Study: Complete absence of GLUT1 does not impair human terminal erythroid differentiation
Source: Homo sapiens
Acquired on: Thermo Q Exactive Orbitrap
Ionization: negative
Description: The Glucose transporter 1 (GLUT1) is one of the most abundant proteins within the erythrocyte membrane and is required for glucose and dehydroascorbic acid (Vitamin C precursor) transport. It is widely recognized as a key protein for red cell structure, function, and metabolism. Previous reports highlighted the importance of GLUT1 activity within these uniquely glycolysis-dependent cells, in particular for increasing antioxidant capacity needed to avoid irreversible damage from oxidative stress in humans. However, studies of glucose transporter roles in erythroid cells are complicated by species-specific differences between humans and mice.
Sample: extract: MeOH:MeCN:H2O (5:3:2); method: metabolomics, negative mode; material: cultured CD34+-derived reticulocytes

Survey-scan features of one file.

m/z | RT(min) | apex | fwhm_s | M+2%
663.488 | 2.54 | 8.1e3 | 3 | -
127.039 | 2.54 | 7.2e3 | 7 | -
237.149 | 2.54 | 7.2e3 | 5 | -
207.138 | 2.54 | 7.1e3 | 7 | -
211.127 | 2.54 | 5.4e3 | 4 | -
466.330 | 2.55 | 1.4e4 | 11 | -
282.252 | 2.55 | 7.5e3 | 13 | -
219.102 | 2.55 | 7.4e3 | 10 | -
195.138 | 2.55 | 6.9e3 | 4 | -
109.039 | 2.55 | 6.0e3 | 5 | -
612.331 | 2.55 | 5.5e3 | 2 | -
93.000 | 2.55 | 9.4e3 | 15 | -
313.238 | 2.55 | 7.7e3 | 3 | -
171.065 | 2.55 | 6.3e3 | 3 | -
161.034 | 2.55 | 5.9e3 | 4 | -
145.049 | 2.56 | 8.3e3 | 12 | -
96.007 | 2.56 | 7.4e3 | 5 | -
569.329 | 2.56 | 6.0e3 | 3 | -
415.234 | 2.57 | 1.0e4 | 2 | -
112.039 | 2.57 | 7.4e3 | 11 | -
399.323 | 2.57 | 5.4e4 | 2 | -
306.134 | 2.57 | 3.9e4 | 2 | -
464.278 | 2.57 | 2.9e4 | 5 | -
247.170 | 2.57 | 1.5e4 | 3 | -
485.271 | 2.57 | 1.0e4 | 9 | -
684.456 | 2.57 | 9.6e3 | 3 | -
72.991 | 2.57 | 8.7e3 | 10 | -
257.139 | 2.57 | 7.5e3 | 6 | -
217.107 | 2.57 | 7.3e3 | 4 | -
181.024 | 2.57 | 6.5e3 | 3 | -
216.054 | 2.57 | 6.2e3 | 3 | -
329.248 | 2.58 | 2.3e4 | 2 | -
193.086 | 2.58 | 8.3e3 | 8 | -
131.034 | 2.58 | 8.3e3 | 10 | -
243.123 | 2.58 | 7.2e3 | 9 | -
116.971 | 2.58 | 6.0e3 | 2 | -
153.091 | 2.58 | 5.1e3 | 2 | -
461.115 | 2.59 | 2.7e4 | 4 | -
341.270 | 2.59 | 1.3e4 | 3 | -
381.374 | 2.59 | 5.0e3 | 6 | -
583.512 | 2.59 | 2.8e4 | 3 | -
581.357 | 2.59 | 7.8e3 | 4 | -
118.898 | 2.59 | 7.1e3 | 4 | -
145.086 | 2.59 | 6.7e3 | 6 | -
843.594 | 2.59 | 6.7e3 | 4 | -
466.310 | 2.59 | 6.6e3 | 5 | -
353.200 | 2.59 | 6.5e3 | 5 | -
725.995 | 2.60 | 8.5e3 | 4 | -
172.141 | 2.60 | 6.4e3 | 5 | -
478.294 | 2.61 | 1.6e4 | 4 | -
409.272 | 2.61 | 1.2e4 | 6 | -
419.301 | 2.61 | 1.1e4 | 3 | -
864.448 | 2.61 | 8.7e3 | 14 | -
378.303 | 2.61 | 8.3e3 | 5 | -
596.121 | 2.61 | 8.2e3 | 4 | -
745.138 | 2.61 | 8.0e3 | 12 | -
816.534 | 2.61 | 7.8e3 | 5 | -
569.328 | 2.61 | 7.7e3 | 3 | -
313.165 | 2.61 | 6.2e3 | 6 | -
760.513 | 2.61 | 6.0e3 | 2 | -
297.243 | 2.62 | 4.5e4 | 3 | -
341.197 | 2.62 | 3.8e4 | 3 | -
401.218 | 2.62 | 1.3e4 | 3 | -
294.179 | 2.62 | 7.1e3 | 3 | -
543.324 | 2.62 | 4.9e4 | 2 | -
434.318 | 2.62 | 3.3e4 | 2 | -
570.344 | 2.62 | 2.9e4 | 2 | -
475.391 | 2.62 | 1.8e4 | 11 | -
584.516 | 2.62 | 1.1e4 | 3 | -
787.532 | 2.62 | 7.8e3 | 9 | -
605.446 | 2.62 | 7.6e3 | 3 | -
187.060 | 2.62 | 6.9e3 | 4 | -
158.911 | 2.62 | 5.9e3 | 5 | -
159.941 | 2.62 | 5.4e3 | 11 | -
271.119 | 2.63 | 6.3e3 | 10 | -
769.559 | 2.63 | 4.8e3 | 4 | -
74.989 | 2.64 | 3.4e4 | 2 | -
367.244 | 2.64 | 7.3e3 | 9 | -
248.080 | 2.64 | 7.2e3 | 12 | -
593.392 | 2.64 | 5.2e3 | 4 | -
298.046 | 2.64 | 3.6e4 | 2 | -
92.020 | 2.64 | 2.7e4 | 2 | -
299.044 | 2.64 | 2.4e4 | 3 | -
151.005 | 2.64 | 7.7e3 | 4 | -
243.160 | 2.64 | 7.0e3 | 7 | -
729.626 | 2.64 | 4.9e3 | 2 | -
581.140 | 2.65 | 6.3e4 | 2 | 27
609.528 | 2.65 | 4.8e4 | 2 | -
93.017 | 2.65 | 1.4e4 | 2 | -
391.358 | 2.65 | 1.2e4 | 7 | -
833.516 | 2.65 | 6.6e3 | 10 | -
845.566 | 2.66 | 9.0e3 | 18 | -
392.292 | 2.66 | 8.3e3 | 2 | -
461.348 | 2.66 | 7.9e3 | 5 | -
289.087 | 2.66 | 7.8e3 | 7 | -
805.615 | 2.66 | 5.0e3 | 4 | -
711.448 | 2.67 | 2.5e4 | 2 | -
723.479 | 2.67 | 1.1e4 | 8 | -
747.517 | 2.67 | 8.7e3 | 3 | -
433.263 | 2.67 | 6.2e3 | 2 | -
844.607 | 2.68 | 2.3e4 | 29 | -
522.390 | 2.68 | 1.6e4 | 13 | -
337.311 | 2.68 | 1.3e4 | 4 | -
96.007 | 2.68 | 5.8e3 | 3 | -
745.555 | 2.68 | 7.7e3 | 8 | -
112.998 | 2.68 | 6.6e3 | 4 | -
229.144 | 2.68 | 6.5e3 | 4 | -
227.092 | 2.68 | 5.0e3 | 4 | -
111.007 | 2.68 | 4.9e3 | 2 | -
299.259 | 2.69 | 2.6e4 | 3 | -
829.577 | 2.69 | 1.0e4 | 16 | -
790.597 | 2.69 | 8.8e3 | 5 | -
452.278 | 2.70 | 1.7e4 | 5 | -
581.357 | 2.70 | 6.9e3 | 10 | -
367.244 | 2.70 | 6.6e3 | 8 | -
805.580 | 2.71 | 3.4e4 | 32 | -
736.492 | 2.71 | 1.6e4 | 11 | -
744.554 | 2.71 | 1.3e4 | 28 | -
847.626 | 2.71 | 9.2e3 | 17 | -
684.456 | 2.71 | 8.7e3 | 6 | -
852.612 | 2.71 | 8.6e3 | 10 | -
102.955 | 2.71 | 6.9e3 | 4 | -
786.530 | 2.72 | 1.8e4 | 7 | -
843.594 | 2.72 | 7.3e3 | 5 | -
142.924 | 2.72 | 6.8e3 | 6 | -
729.563 | 2.72 | 5.7e3 | 6 | -
571.512 | 2.72 | 5.3e4 | 3 | -
135.049 | 2.73 | 1.0e4 | 33 | -
171.065 | 2.73 | 9.0e3 | 11 | -
152.034 | 2.73 | 8.9e3 | 4 | -
119.946 | 2.73 | 8.3e3 | 12 | -
187.133 | 2.73 | 8.2e3 | 8 | -
118.028 | 2.73 | 8.0e3 | 28 | -
462.117 | 2.73 | 7.9e3 | 7 | -
161.934 | 2.73 | 7.5e3 | 5 | -
769.558 | 2.73 | 7.5e3 | 8 | -
126.904 | 2.73 | 6.9e3 | 6 | -
112.014 | 2.73 | 5.9e3 | 6 | -
773.634 | 2.73 | 5.8e3 | 5 | -
824.580 | 2.73 | 5.7e3 | 3 | -
146.965 | 2.74 | 1.1e4 | 27 | -
94.923 | 2.74 | 9.3e3 | 17 | -
149.993 | 2.74 | 8.7e3 | 13 | -
257.103 | 2.75 | 1.0e4 | 14 | -
138.895 | 2.75 | 1.0e4 | 6 | -
327.254 | 2.75 | 8.6e3 | 2 | -
910.454 | 2.75 | 8.2e3 | 8 | -
487.419 | 2.75 | 7.6e3 | 8 | -
818.547 | 2.75 | 6.9e3 | 5 | -
231.087 | 2.75 | 6.9e3 | 5 | -
154.964 | 2.75 | 6.1e3 | 5 | -
184.047 | 2.75 | 5.8e3 | 3 | -
153.091 | 2.75 | 5.5e3 | 3 | -
478.294 | 2.75 | 1.8e4 | 5 | -
725.996 | 2.75 | 1.1e4 | 15 | -
700.984 | 2.75 | 6.8e3 | 3 | -
381.338 | 2.76 | 1.6e4 | 2 | -
221.066 | 2.76 | 9.1e3 | 7 | -
131.034 | 2.76 | 7.3e3 | 3 | -
353.200 | 2.76 | 7.2e3 | 3 | -
136.897 | 2.77 | 2.5e4 | 4 | -
711.980 | 2.77 | 2.4e4 | 17 | -
685.964 | 2.77 | 2.2e4 | 12 | -
195.044 | 2.77 | 1.3e4 | 46 | -
452.294 | 2.77 | 8.6e3 | 11 | -
824.544 | 2.77 | 7.9e3 | 14 | -
677.449 | 2.77 | 7.8e3 | 7 | -
733.550 | 2.77 | 7.5e3 | 6 | -
513.360 | 2.77 | 7.5e3 | 3 | -
136.039 | 2.77 | 7.2e3 | 17 | -
288.072 | 2.77 | 6.9e3 | 3 | -
259.119 | 2.77 | 6.9e3 | 6 | -
839.435 | 2.77 | 6.4e3 | 4 | -
163.060 | 2.77 | 6.0e3 | 6 | -
307.077 | 2.77 | 5.5e3 | 6 | -
571.436 | 2.79 | 1.1e4 | 2 | -
787.533 | 2.79 | 1.0e4 | 3 | -
139.039 | 2.79 | 7.6e3 | 2 | -
241.144 | 2.79 | 6.8e3 | 3 | -
824.579 | 2.79 | 6.2e3 | 2 | -
407.316 | 2.79 | 3.1e4 | 3 | -
237.149 | 2.79 | 7.6e3 | 12 | -
738.539 | 2.80 | 8.9e3 | 15 | -
170.045 | 2.80 | 7.6e3 | 7 | -
684.455 | 2.81 | 8.3e3 | 5 | -
152.034 | 2.81 | 7.7e3 | 9 | -
114.055 | 2.81 | 6.5e3 | 7 | -
331.264 | 2.82 | 4.9e4 | 2 | -
789.525 | 2.82 | 1.6e4 | 17 | -
859.537 | 2.82 | 1.3e4 | 2 | -
713.491 | 2.82 | 1.3e4 | 11 | -
861.547 | 2.82 | 9.6e3 | 3 | -
804.613 | 2.82 | 9.2e3 | 5 | -
363.327 | 2.82 | 8.7e3 | 2 | -
119.946 | 2.82 | 7.8e3 | 5 | -
549.383 | 2.82 | 7.4e3 | 7 | -
593.392 | 2.82 | 6.6e3 | 4 | -
190.014 | 2.82 | 6.5e3 | 6 | -
155.045 | 2.82 | 5.2e3 | 3 | -
421.295 | 2.83 | 1.9e4 | 2 | -
289.087 | 2.83 | 9.5e3 | 8 | -
763.511 | 2.84 | 4.4e4 | 24 | -
355.285 | 2.84 | 4.0e4 | 2 | -
475.391 | 2.84 | 1.9e4 | 6 | -
172.141 | 2.84 | 6.6e3 | 3 | -
135.044 | 2.84 | 1.3e4 | 40 | -
677.449 | 2.84 | 9.0e3 | 5 | -
548.425 | 2.84 | 8.0e3 | 16 | -
729.626 | 2.84 | 7.3e3 | 10 | -
481.332 | 2.85 | 2.4e4 | 2 | -
225.149 | 2.85 | 1.0e4 | 8 | -
341.270 | 2.86 | 3.0e4 | 3 | -
595.373 | 2.86 | 1.1e4 | 27 | -
131.034 | 2.86 | 8.7e3 | 6 | -
287.114 | 2.86 | 8.3e3 | 10 | -
255.196 | 2.86 | 8.3e3 | 7 | -
227.092 | 2.86 | 7.5e3 | 3 | -
213.076 | 2.86 | 7.1e3 | 6 | -
843.594 | 2.86 | 6.9e3 | 6 | -
150.001 | 2.86 | 1.2e4 | 33 | -
684.957 | 2.86 | 9.5e3 | 15 | -
724.522 | 2.86 | 8.9e3 | 9 | -
90.026 | 2.86 | 8.5e3 | 13 | -
327.180 | 2.86 | 7.6e3 | 13 | -
229.144 | 2.86 | 6.2e3 | 5 | -
151.005 | 2.86 | 5.9e3 | 4 | -
168.029 | 2.87 | 9.4e3 | 12 | -
399.323 | 2.88 | 5.0e4 | 2 | -
353.317 | 2.88 | 1.3e4 | 2 | -
393.312 | 2.88 | 9.3e3 | 48 | -
140.034 | 2.88 | 7.9e3 | 8 | -
237.149 | 2.88 | 7.3e3 | 3 | -
223.798 | 2.88 | 6.7e3 | 2 | -
788.521 | 2.89 | 3.1e4 | 18 | -
416.313 | 2.89 | 2.7e4 | 2 | -
473.220 | 2.89 | 9.2e3 | 5 | -
271.118 | 2.89 | 9.0e3 | 14 | -
797.551 | 2.89 | 8.9e3 | 13 | -
97.064 | 2.89 | 8.5e3 | 25 | -
227.165 | 2.89 | 8.3e3 | 4 | -
183.102 | 2.89 | 7.3e3 | 7 | -
116.971 | 2.89 | 6.1e3 | 17 | -
614.358 | 2.89 | 5.8e4 | 5 | 17
138.889 | 2.89 | 5.4e4 | 3 | -
242.176 | 2.89 | 3.1e4 | 3 | -
118.898 | 2.89 | 3.0e4 | 3 | -
194.905 | 2.89 | 2.7e4 | 3 | -
441.263 | 2.89 | 2.5e4 | 7 | -
248.973 | 2.89 | 2.0e4 | 54 | -
427.219 | 2.89 | 1.4e4 | 4 | -
723.479 | 2.89 | 1.2e4 | 4 | -
443.259 | 2.89 | 1.1e4 | 6 | -
227.014 | 2.89 | 1.0e4 | 53 | -
257.103 | 2.89 | 9.7e3 | 5 | -
535.351 | 2.89 | 9.2e3 | 30 | -
112.039 | 2.89 | 8.7e3 | 4 | -
112.998 | 2.89 | 7.9e3 | 11 | -
154.964 | 2.89 | 7.5e3 | 7 | -
299.149 | 2.89 | 7.3e3 | 14 | -
253.093 | 2.89 | 7.3e3 | 5 | -
98.970 | 2.89 | 6.9e3 | 8 | -
207.138 | 2.89 | 6.7e3 | 11 | -
125.059 | 2.89 | 6.0e3 | 2 | -
68.013 | 2.90 | 7.9e3 | 14 | -
190.014 | 2.90 | 6.2e3 | 4 | -
231.087 | 2.90 | 5.5e3 | 6 | -
150.888 | 2.91 | 3.1e4 | 4 | -
131.989 | 2.91 | 1.8e4 | 50 | -
755.527 | 2.91 | 1.5e4 | 3 | -
152.885 | 2.91 | 1.2e4 | 4 | -
515.281 | 2.91 | 1.1e4 | 5 | -
188.100 | 2.91 | 1.1e4 | 4 | -
111.044 | 2.91 | 8.2e3 | 6 | -
130.943 | 2.91 | 6.3e3 | 2 | -
337.236 | 2.92 | 5.3e4 | 3 | -
485.272 | 2.92 | 4.3e4 | 3 | -
729.625 | 2.92 | 3.5e4 | 4 | -
561.437 | 2.92 | 1.7e4 | 5 | -
313.192 | 2.92 | 1.6e4 | 2 | -
680.478 | 2.92 | 1.4e4 | 9 | -
495.318 | 2.92 | 1.4e4 | 2 | -
897.813 | 2.92 | 1.3e4 | 2 | -
613.559 | 2.92 | 1.1e4 | 4 | -
113.023 | 2.92 | 9.7e3 | 37 | -
457.258 | 2.92 | 9.4e3 | 5 | -
227.092 | 2.92 | 7.2e3 | 5 | -
593.392 | 2.92 | 7.0e3 | 4 | -
172.141 | 2.92 | 6.9e3 | 5 | -
301.238 | 2.93 | 3.2e4 | 2 | -
511.472 | 2.93 | 3.0e4 | 2 | -
323.220 | 2.93 | 2.8e4 | 3 | -
734.477 | 2.93 | 1.2e4 | 12 | -
90.008 | 2.93 | 8.9e3 | 3 | -
126.018 | 2.93 | 6.2e3 | 5 | -
161.034 | 2.93 | 5.3e3 | 4 | -
747.516 | 2.93 | 8.5e3 | 17 | -
127.075 | 2.95 | 9.7e3 | 30 | -
241.144 | 2.95 | 9.1e3 | 11 | -
421.148 | 2.95 | 1.2e4 | 13 | -
427.219 | 2.95 | 6.9e3 | 3 | -
403.309 | 2.96 | 2.6e4 | 2 | -
427.354 | 2.96 | 1.6e4 | 2 | -
725.996 | 2.96 | 1.2e4 | 15 | -
253.093 | 2.96 | 8.6e3 | 6 | -
611.329 | 2.96 | 7.3e3 | 2 | -
254.220 | 2.96 | 6.4e3 | 4 | -
513.361 | 2.97 | 1.2e4 | 2 | -
257.139 | 2.97 | 9.6e3 | 18 | -
118.028 | 2.97 | 8.8e3 | 4 | -
138.895 | 2.97 | 8.7e3 | 8 | -
128.931 | 2.97 | 7.1e3 | 5 | -
87.018 | 2.97 | 7.0e3 | 4 | -
366.165 | 2.97 | 6.6e3 | 4 | -
109.039 | 2.97 | 5.7e3 | 3 | -
611.544 | 2.97 | 4.3e4 | 2 | -
700.983 | 2.97 | 8.8e3 | 4 | -
243.123 | 2.97 | 8.6e3 | 23 | -
371.138 | 2.97 | 6.5e3 | 2 | -
153.091 | 2.97 | 5.6e3 | 7 | -
110.999 | 2.98 | 2.4e4 | 48 | -
774.543 | 2.98 | 7.0e3 | 3 | -
255.088 | 2.99 | 9.0e3 | 8 | -
745.138 | 2.99 | 8.3e3 | 19 | -
786.529 | 2.99 | 7.2e3 | 5 | -
112.039 | 2.99 | 7.0e3 | 8 | -
461.348 | 2.99 | 1.5e4 | 3 | -
746.514 | 3.01 | 2.2e4 | 18 | -
125.899 | 3.01 | 1.2e4 | 18 | -
241.108 | 3.01 | 1.2e4 | 23 | -
167.019 | 3.01 | 1.0e4 | 15 | -
497.093 | 3.01 | 9.1e3 | 4 | -
684.957 | 3.01 | 8.8e3 | 15 | -
237.149 | 3.01 | 8.2e3 | 4 | -
179.988 | 3.01 | 7.1e3 | 10 | -
161.044 | 3.01 | 1.0e4 | 44 | -
852.612 | 3.01 | 8.5e3 | 11 | -
100.924 | 3.01 | 7.6e3 | 8 | -
144.065 | 3.01 | 6.4e3 | 4 | -
183.004 | 3.01 | 5.9e3 | 3 | -
231.087 | 3.02 | 8.1e3 | 8 | -
130.943 | 3.02 | 7.1e3 | 15 | -
436.343 | 3.02 | 6.5e3 | 6 | -
267.233 | 3.03 | 2.5e4 | 3 | -
307.264 | 3.03 | 2.3e4 | 3 | -
441.196 | 3.03 | 1.4e4 | 2 | -
279.187 | 3.03 | 7.8e3 | 8 | -
404.328 | 3.03 | 7.2e3 | 8 | -
501.216 | 3.04 | 1.6e4 | 2 | -
475.391 | 3.04 | 1.4e4 | 8 | -
126.934 | 3.04 | 1.1e4 | 43 | -
135.944 | 3.04 | 1.0e4 | 29 | -
243.160 | 3.04 | 9.0e3 | 12 | -
656.459 | 3.04 | 8.3e3 | 3 | -
112.014 | 3.04 | 7.6e3 | 15 | -
748.568 | 3.04 | 6.2e3 | 5 | -
441.249 | 3.04 | 6.3e4 | 2 | -
723.517 | 3.04 | 5.8e4 | 26 | -
417.205 | 3.04 | 5.6e4 | 2 | -
427.234 | 3.04 | 3.4e4 | 2 | -
585.352 | 3.04 | 3.1e4 | 17 | -
326.188 | 3.04 | 3.0e4 | 43 | -
560.329 | 3.04 | 2.3e4 | 16 | -
122.974 | 3.04 | 2.0e4 | 37 | -
419.202 | 3.04 | 2.0e4 | 2 | -
158.911 | 3.04 | 1.6e4 | 46 | -
508.341 | 3.04 | 1.4e4 | 16 | -
146.965 | 3.04 | 1.3e4 | 39 | -
298.156 | 3.04 | 1.3e4 | 34 | -
684.456 | 3.04 | 1.2e4 | 13 | -
367.215 | 3.04 | 1.0e4 | 30 | -
531.345 | 3.04 | 1.0e4 | 2 | -
125.899 | 3.04 | 1.0e4 | 3 | -
535.351 | 3.04 | 9.2e3 | 13 | -
259.118 | 3.04 | 8.9e3 | 7 | -
450.359 | 3.04 | 8.3e3 | 7 | -
613.559 | 3.04 | 7.9e3 | 3 | -
640.292 | 3.04 | 7.8e3 | 3 | -
150.008 | 3.04 | 7.7e3 | 2 | -
130.049 | 3.04 | 7.7e3 | 4 | -
229.144 | 3.04 | 7.0e3 | 9 | -
645.130 | 3.05 | 4.5e4 | 2 | 80
314.078 | 3.05 | 3.9e4 | 3 | -
315.075 | 3.05 | 3.1e4 | 2 | -
313.165 | 3.05 | 1.1e4 | 41 | -
298.046 | 3.05 | 1.1e4 | 3 | -
159.029 | 3.05 | 1.0e4 | 49 | -
733.550 | 3.05 | 8.6e3 | 3 | -
481.302 | 3.05 | 8.3e3 | 5 | -
829.575 | 3.05 | 7.1e3 | 2 | -
100.002 | 3.05 | 5.8e3 | 2 | -
723.479 | 3.06 | 1.3e4 | 11 | -
842.591 | 3.06 | 1.1e4 | 26 | -
240.064 | 3.06 | 9.5e3 | 10 | -
267.143 | 3.06 | 8.3e3 | 12 | -
143.034 | 3.06 | 7.7e3 | 3 | -
158.974 | 3.06 | 1.5e4 | 36 | -
854.591 | 3.06 | 9.0e3 | 7 | -
112.002 | 3.06 | 7.6e3 | 7 | -
736.490 | 3.06 | 7.1e3 | 5 | -
84.007 | 3.07 | 6.3e3 | 5 | -
